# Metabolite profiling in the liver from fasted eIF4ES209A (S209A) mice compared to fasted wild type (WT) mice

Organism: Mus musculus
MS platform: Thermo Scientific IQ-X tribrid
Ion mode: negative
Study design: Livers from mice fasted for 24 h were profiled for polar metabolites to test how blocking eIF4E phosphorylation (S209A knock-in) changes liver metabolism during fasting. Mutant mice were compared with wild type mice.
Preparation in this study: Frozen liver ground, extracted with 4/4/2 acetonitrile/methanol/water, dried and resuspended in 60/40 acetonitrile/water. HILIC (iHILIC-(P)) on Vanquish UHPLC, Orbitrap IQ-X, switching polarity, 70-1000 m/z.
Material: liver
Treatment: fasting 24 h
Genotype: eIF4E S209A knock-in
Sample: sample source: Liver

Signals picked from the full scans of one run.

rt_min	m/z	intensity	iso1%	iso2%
7.09	910.610	3.9e4	67	-
7.09	503.044	3.5e4	-	-
7.09	143.019	1.5e4	-	-
7.09	305.074	1.5e4	-	-
7.11	143.556	2.2e5	-	-
7.11	374.037	5.2e4	-	-
7.11	788.179	5.0e4	29	28
7.11	628.060	3.7e4	-	-
7.11	205.867	3.2e4	-	-
7.11	848.103	3.1e4	49	-
7.11	144.058	2.6e4	-	-
7.14	124.003	2.2e5	-	-
7.14	999.110	2.2e5	-	-
7.14	125.004	2.2e5	-	-
7.14	114.936	2.1e5	-	-
7.14	214.833	1.9e5	-	-
7.14	130.931	1.5e5	-	-
7.14	212.835	1.4e5	-	-
7.14	343.082	1.2e5	11	-
7.14	116.935	9.9e4	-	-
7.14	106.981	9.4e4	-	-
7.14	127.007	8.1e4	-	-
7.14	159.066	7.8e4	-	-
7.14	936.603	7.3e4	81	39
7.14	177.040	7.1e4	-	-
7.14	132.929	6.9e4	-	-
7.14	378.098	6.7e4	18	-
7.14	216.830	6.6e4	-	-
7.14	874.596	5.6e4	76	30
7.14	627.065	5.3e4	-	-
7.14	503.112	5.3e4	-	-
7.14	127.897	4.9e4	-	-
7.14	221.801	4.2e4	-	-
7.14	203.869	4.2e4	-	-
7.14	105.936	3.7e4	-	-
7.14	312.731	2.7e4	-	-
7.14	301.767	2.4e4	-	-
7.14	152.535	2.4e4	-	-
7.14	938.102	2.4e4	123	-
7.14	314.729	2.1e4	-	-
